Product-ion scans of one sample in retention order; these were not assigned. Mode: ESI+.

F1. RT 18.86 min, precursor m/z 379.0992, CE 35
w (≤ 10 %): m/z 130.970	181.092	197.036	253.163	264.980	285.161	293.080	297.085	343.215	369.822
m (10–30 %): m/z 129.159	201.025	277.060	288.265	289.001	321.316	333.081	334.091	360.014
vs (> 70 %): m/z 247.016	305.277	361.192

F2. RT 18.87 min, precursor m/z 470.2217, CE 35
w (≤ 10 %): m/z 209.159	242.112	323.256	336.007	343.137	395.908	428.904	453.655
m (10–30 %): m/z 182.002	290.257	291.768	294.312	295.018	340.947	360.325	394.924	423.939	452.307	460.707
s (30–70 %): m/z 244.248	261.928
vs (> 70 %): m/z 338.086

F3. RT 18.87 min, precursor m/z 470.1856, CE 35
w (≤ 10 %): m/z 209.132	266.210	289.143	365.143	367.214	380.119	381.275	382.149	452.230
m (10–30 %): m/z 181.980	291.894	337.376	340.926	366.107	379.190	411.177	428.925
s (30–70 %): m/z 258.845	295.030	338.090	424.001
vs (> 70 %): m/z 261.957

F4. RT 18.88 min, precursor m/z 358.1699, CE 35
w (≤ 10 %): m/z 114.983	127.042	144.899	162.901	180.130	198.058	259.881	260.918	272.022	337.275	341.079
m (10–30 %): m/z 258.911	271.116	288.774	295.117	296.052	297.047	306.760	341.979
s (30–70 %): m/z 294.147	342.945
vs (> 70 %): m/z 324.821

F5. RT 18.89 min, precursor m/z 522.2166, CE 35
w (≤ 10 %): m/z 314.127
m (10–30 %): m/z 165.067
vs (> 70 %): m/z 181.993

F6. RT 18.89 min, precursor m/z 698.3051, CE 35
s (30–70 %): m/z 477.088	519.059	570.068
vs (> 70 %): m/z 525.584	537.254	567.044

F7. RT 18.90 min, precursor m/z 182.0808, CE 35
m (10–30 %): m/z 136.031
vs (> 70 %): m/z 164.978

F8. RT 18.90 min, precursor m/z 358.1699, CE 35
w (≤ 10 %): m/z 114.956	115.916	149.998	151.170	162.911	277.206	286.274	299.097	312.756	338.177	350.210
m (10–30 %): m/z 208.995	209.823	258.256	259.998	294.306	341.045
s (30–70 %): m/z 259.130	340.407	341.765
vs (> 70 %): m/z 295.074	296.112

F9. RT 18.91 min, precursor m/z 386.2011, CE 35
w (≤ 10 %): m/z 144.886	278.047	287.913	296.125	345.323
m (10–30 %): m/z 162.979	178.106	217.142	229.181	257.763	274.114	282.135	293.162	297.808	342.269
s (30–70 %): m/z 258.983	295.189	341.037	366.209	377.179
vs (> 70 %): m/z 340.353	367.717

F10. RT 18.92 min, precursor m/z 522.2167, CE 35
w (≤ 10 %): m/z 314.200
m (10–30 %): m/z 165.051
vs (> 70 %): m/z 182.044

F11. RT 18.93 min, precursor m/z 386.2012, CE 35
w (≤ 10 %): m/z 114.935	145.125	166.206	195.926	209.212	264.008	278.278	279.977	314.762	324.158	333.058	344.813
m (10–30 %): m/z 114.149	181.942	274.256	281.785	366.061	368.279	369.401
s (30–70 %): m/z 241.002	339.924
vs (> 70 %): m/z 295.062

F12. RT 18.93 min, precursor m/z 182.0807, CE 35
m (10–30 %): m/z 136.012
vs (> 70 %): m/z 164.965

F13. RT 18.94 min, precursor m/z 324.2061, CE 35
w (≤ 10 %): m/z 212.039
vs (> 70 %): m/z 268.135

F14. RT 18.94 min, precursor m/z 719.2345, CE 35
s (30–70 %): m/z 358.278	519.990	586.266
vs (> 70 %): m/z 676.438

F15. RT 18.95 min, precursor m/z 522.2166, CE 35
w (≤ 10 %): m/z 314.170
m (10–30 %): m/z 164.980
vs (> 70 %): m/z 182.026

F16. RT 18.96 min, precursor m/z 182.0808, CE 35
m (10–30 %): m/z 136.019
vs (> 70 %): m/z 165.011

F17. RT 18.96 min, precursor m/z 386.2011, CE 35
w (≤ 10 %): m/z 178.139	205.017	224.061	268.906	272.141	282.978	339.769	371.280
m (10–30 %): m/z 114.966	205.892	277.251	294.084	296.305	340.373	342.051	345.007	363.451	365.924	376.955
s (30–70 %): m/z 281.310
vs (> 70 %): m/z 295.067	368.202

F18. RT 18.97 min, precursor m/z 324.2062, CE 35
w (≤ 10 %): m/z 212.146
vs (> 70 %): m/z 268.173

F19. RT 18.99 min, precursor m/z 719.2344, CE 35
m (10–30 %): m/z 358.390	590.920
vs (> 70 %): m/z 558.188	702.152

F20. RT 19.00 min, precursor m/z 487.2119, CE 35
w (≤ 10 %): m/z 252.127	304.760	306.755	329.225	337.350	339.024	352.065	353.402	355.273	357.992	365.049	383.360	396.220	397.188	426.849	459.388	468.110	469.553
m (10–30 %): m/z 239.947	322.657	441.333
vs (> 70 %): m/z 147.038

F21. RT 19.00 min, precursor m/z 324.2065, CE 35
w (≤ 10 %): m/z 212.144
vs (> 70 %): m/z 268.249

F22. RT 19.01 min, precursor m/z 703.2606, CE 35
w (≤ 10 %): m/z 555.214
m (10–30 %): m/z 299.199	362.302	440.195	537.350
s (30–70 %): m/z 273.109
vs (> 70 %): m/z 363.185	685.008

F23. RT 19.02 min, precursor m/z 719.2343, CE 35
w (≤ 10 %): m/z 702.456
m (10–30 %): m/z 397.411	542.287	588.268	629.423
s (30–70 %): m/z 358.300	558.439
vs (> 70 %): m/z 538.967

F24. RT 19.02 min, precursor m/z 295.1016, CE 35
w (≤ 10 %): m/z 127.116	163.022	190.040	217.105	223.040	229.031	267.050	278.205
m (10–30 %): m/z 169.041	174.876	204.967	213.886	228.100	250.039
s (30–70 %): m/z 96.977	132.883	145.037	240.970	249.094
vs (> 70 %): m/z 114.977	259.070	277.142

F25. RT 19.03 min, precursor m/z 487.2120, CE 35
w (≤ 10 %): m/z 146.062	182.122	288.141	301.292	316.236	334.947	355.211	361.107	383.049	431.055	439.140	441.904	446.077	468.142	468.943
m (10–30 %): m/z 244.257	317.395	441.273
s (30–70 %): m/z 397.208
vs (> 70 %): m/z 147.045

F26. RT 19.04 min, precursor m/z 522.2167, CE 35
w (≤ 10 %): m/z 166.093	184.154	344.323	353.265	395.085
m (10–30 %): m/z 165.079	183.037
vs (> 70 %): m/z 182.012

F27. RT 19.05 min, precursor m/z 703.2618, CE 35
w (≤ 10 %): m/z 504.087	655.693	684.691
m (10–30 %): m/z 363.403	591.500	598.653	659.235	668.300
s (30–70 %): m/z 654.058
vs (> 70 %): m/z 532.317

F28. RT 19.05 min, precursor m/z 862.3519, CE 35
m (10–30 %): m/z 780.404
s (30–70 %): m/z 653.814
vs (> 70 %): m/z 393.197	733.405

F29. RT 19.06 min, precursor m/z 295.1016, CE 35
w (≤ 10 %): m/z 85.037	160.936	163.018	190.206	211.212	214.211	217.035	223.018	228.798	278.107
m (10–30 %): m/z 168.993	174.995	205.156	249.148	250.193
s (30–70 %): m/z 97.033	132.983	145.095	241.050
vs (> 70 %): m/z 114.931	258.939	277.091

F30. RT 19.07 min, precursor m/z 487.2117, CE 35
w (≤ 10 %): m/z 262.926	358.201	364.854	372.195	392.449	430.301	441.205	469.085
m (10–30 %): m/z 397.090
vs (> 70 %): m/z 146.987

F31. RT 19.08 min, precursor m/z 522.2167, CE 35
w (≤ 10 %): m/z 166.199	183.961	353.315	395.092
m (10–30 %): m/z 165.068	183.116
vs (> 70 %): m/z 182.024

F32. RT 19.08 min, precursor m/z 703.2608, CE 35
m (10–30 %): m/z 642.476	657.205	661.699
s (30–70 %): m/z 383.294	641.227	684.795
vs (> 70 %): m/z 363.300

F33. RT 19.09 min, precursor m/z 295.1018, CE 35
w (≤ 10 %): m/z 126.898	138.980	190.076	206.912	221.915	253.743	254.770	277.873
m (10–30 %): m/z 169.057	175.033	205.114	214.225	229.121	241.005	271.294
s (30–70 %): m/z 96.854	133.048	144.993	249.056
vs (> 70 %): m/z 114.980	259.114	277.049

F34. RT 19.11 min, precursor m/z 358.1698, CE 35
w (≤ 10 %): m/z 114.977	150.130	162.969	178.860	226.076	240.950	258.036	276.877
m (10–30 %): m/z 208.934	258.873
s (30–70 %): m/z 340.708
vs (> 70 %): m/z 294.881

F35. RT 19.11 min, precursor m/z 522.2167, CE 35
w (≤ 10 %): m/z 166.004	314.354	315.190	345.104	353.230	394.042
m (10–30 %): m/z 164.979
s (30–70 %): m/z 183.038
vs (> 70 %): m/z 182.019

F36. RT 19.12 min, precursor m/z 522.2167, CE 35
w (≤ 10 %): m/z 166.015	184.133	353.065	395.247
m (10–30 %): m/z 164.984	183.076
vs (> 70 %): m/z 182.006

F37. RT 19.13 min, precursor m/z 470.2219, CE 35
w (≤ 10 %): m/z 278.277	295.068	381.265	423.291
m (10–30 %): m/z 189.911	272.849	324.724	339.077	365.168	367.984	405.903	427.500	443.250	453.026
s (30–70 %): m/z 295.977	309.154	338.000	340.725	435.186
vs (> 70 %): m/z 245.159	323.251	425.126

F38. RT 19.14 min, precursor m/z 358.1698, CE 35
w (≤ 10 %): m/z 114.915	150.046	178.854	241.013	258.130	339.880
m (10–30 %): m/z 209.039	294.256
s (30–70 %): m/z 258.852	340.824
vs (> 70 %): m/z 295.051

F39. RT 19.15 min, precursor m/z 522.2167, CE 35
w (≤ 10 %): m/z 315.126	345.153	352.314	353.133	364.125	391.065	393.927	505.303
m (10–30 %): m/z 164.953	166.019
vs (> 70 %): m/z 182.055	183.121

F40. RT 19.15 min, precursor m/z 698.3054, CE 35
w (≤ 10 %): m/z 357.836	369.037	428.387	511.357	519.474	571.173	602.321	614.140
m (10–30 %): m/z 314.948
vs (> 70 %): m/z 530.114

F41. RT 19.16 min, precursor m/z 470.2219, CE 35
m (10–30 %): m/z 182.939	263.044	276.751	296.138	298.126	309.143	319.035	324.970	334.993	338.821	342.188	350.878	374.126	380.842	385.437	424.065
s (30–70 %): m/z 369.070	419.431	427.138	453.195
vs (> 70 %): m/z 367.014	425.287

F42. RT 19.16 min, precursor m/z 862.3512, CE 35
vs (> 70 %): m/z 571.172	679.206	816.493

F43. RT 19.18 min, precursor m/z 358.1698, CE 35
w (≤ 10 %): m/z 115.003	150.008	162.883	178.976	226.118	241.000
m (10–30 %): m/z 208.863	340.049
s (30–70 %): m/z 258.713	340.814
vs (> 70 %): m/z 295.131

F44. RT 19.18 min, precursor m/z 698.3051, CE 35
m (10–30 %): m/z 300.947	524.683	680.650
s (30–70 %): m/z 564.238	581.785
vs (> 70 %): m/z 589.135

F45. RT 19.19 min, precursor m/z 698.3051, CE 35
w (≤ 10 %): m/z 295.103	379.393	510.316	521.988	569.375	596.068	628.060
s (30–70 %): m/z 360.302
vs (> 70 %): m/z 530.084

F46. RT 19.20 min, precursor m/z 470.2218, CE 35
w (≤ 10 %): m/z 226.171	262.303	270.945	293.251	338.028	379.148	381.138	386.993	430.139
m (10–30 %): m/z 263.209	308.908	313.309	323.079	337.121	338.960	349.111	363.381	367.324	398.733	427.254	453.285
vs (> 70 %): m/z 425.226

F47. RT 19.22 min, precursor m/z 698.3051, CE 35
m (10–30 %): m/z 425.128	651.556
s (30–70 %): m/z 490.183	517.091	520.037	594.143
vs (> 70 %): m/z 526.499	567.119

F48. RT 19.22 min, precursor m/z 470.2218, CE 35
w (≤ 10 %): m/z 182.164	243.918	265.803	292.143	364.234	365.280	379.977	381.327	395.081	425.285	451.029
m (10–30 %): m/z 258.955	260.207	340.687	341.359	424.247
s (30–70 %): m/z 294.931	337.967
vs (> 70 %): m/z 261.926

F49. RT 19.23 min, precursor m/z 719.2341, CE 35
s (30–70 %): m/z 590.210
vs (> 70 %): m/z 394.971	541.945

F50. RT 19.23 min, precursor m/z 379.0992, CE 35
w (≤ 10 %): m/z 127.009	181.204	216.206	239.153	245.212	246.207	261.228	291.307	304.140	319.126	331.231	336.790	343.197	360.044	363.225
m (10–30 %): m/z 129.140	234.266	321.218	362.331
s (30–70 %): m/z 361.240
vs (> 70 %): m/z 247.164	305.201

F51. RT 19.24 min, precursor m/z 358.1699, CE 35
w (≤ 10 %): m/z 126.983	163.061	180.058	198.133	256.157	259.820	271.191	316.174	323.665	337.313
m (10–30 %): m/z 258.990	288.874	294.217	295.083	295.985	296.989	306.977	324.335	341.187
s (30–70 %): m/z 342.098
vs (> 70 %): m/z 325.006	342.992

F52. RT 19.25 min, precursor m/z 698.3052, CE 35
vs (> 70 %): m/z 562.262	566.236

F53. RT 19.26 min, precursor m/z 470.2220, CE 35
m (10–30 %): m/z 181.841	231.212	243.855	259.175	275.782	288.992	291.259	292.063	336.664	339.403	343.241	361.191	377.964	379.466	380.281	438.700
s (30–70 %): m/z 337.948	341.299
vs (> 70 %): m/z 262.074	295.353	403.703	424.023

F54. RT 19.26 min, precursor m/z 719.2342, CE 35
m (10–30 %): m/z 637.749
s (30–70 %): m/z 395.384	528.682
vs (> 70 %): m/z 527.394

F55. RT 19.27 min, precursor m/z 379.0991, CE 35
w (≤ 10 %): m/z 112.062	130.090	182.157	231.235	233.211	237.062	241.171	275.116	300.981	312.732	330.921	332.818
m (10–30 %): m/z 247.945	264.921	307.047	317.147	360.161	361.658
s (30–70 %): m/z 181.051	305.309
vs (> 70 %): m/z 247.118	361.021

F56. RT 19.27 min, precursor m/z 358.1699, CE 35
w (≤ 10 %): m/z 126.927	144.910	163.047	180.039	198.081	256.190	259.914	260.802	294.991	316.238	340.780
m (10–30 %): m/z 258.838	271.113	289.064	294.195	295.928	296.963	306.873	324.225	341.867
vs (> 70 %): m/z 324.977	342.912

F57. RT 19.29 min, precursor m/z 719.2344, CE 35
s (30–70 %): m/z 587.379
vs (> 70 %): m/z 379.367	539.111	557.074

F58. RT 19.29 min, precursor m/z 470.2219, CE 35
m (10–30 %): m/z 181.915	259.133	365.301	379.149	403.674	451.226
s (30–70 %): m/z 262.057	292.069	294.994	322.117	360.288	380.238	395.342	407.324	438.071	447.205	452.260
vs (> 70 %): m/z 261.245	338.216	340.791	378.078	424.100

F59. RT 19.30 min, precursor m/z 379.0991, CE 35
w (≤ 10 %): m/z 112.125	164.911	234.901	243.070	272.158	274.949	277.324	306.064	308.364	311.770	313.014	321.035
m (10–30 %): m/z 129.145	234.197	259.277	264.870	333.005	343.166	360.124
s (30–70 %): m/z 361.146
vs (> 70 %): m/z 247.034	305.176

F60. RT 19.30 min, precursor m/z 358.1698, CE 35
w (≤ 10 %): m/z 127.038	145.006	180.097	198.062	258.802	259.860	260.788	271.144	276.084	276.874	289.215	337.111	340.925
m (10–30 %): m/z 295.176	296.006	296.975	307.002	324.270
s (30–70 %): m/z 294.280	341.867
vs (> 70 %): m/z 325.023	342.835

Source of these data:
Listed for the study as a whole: Petroselinum crispum, blank sample
Acquired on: LTQ-FT (Thermo Fisher Scientific)
Run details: cultivar: Paramount; organism: Petroselinum crispum; tissue: root
Study: LC-MS analysis of parsley
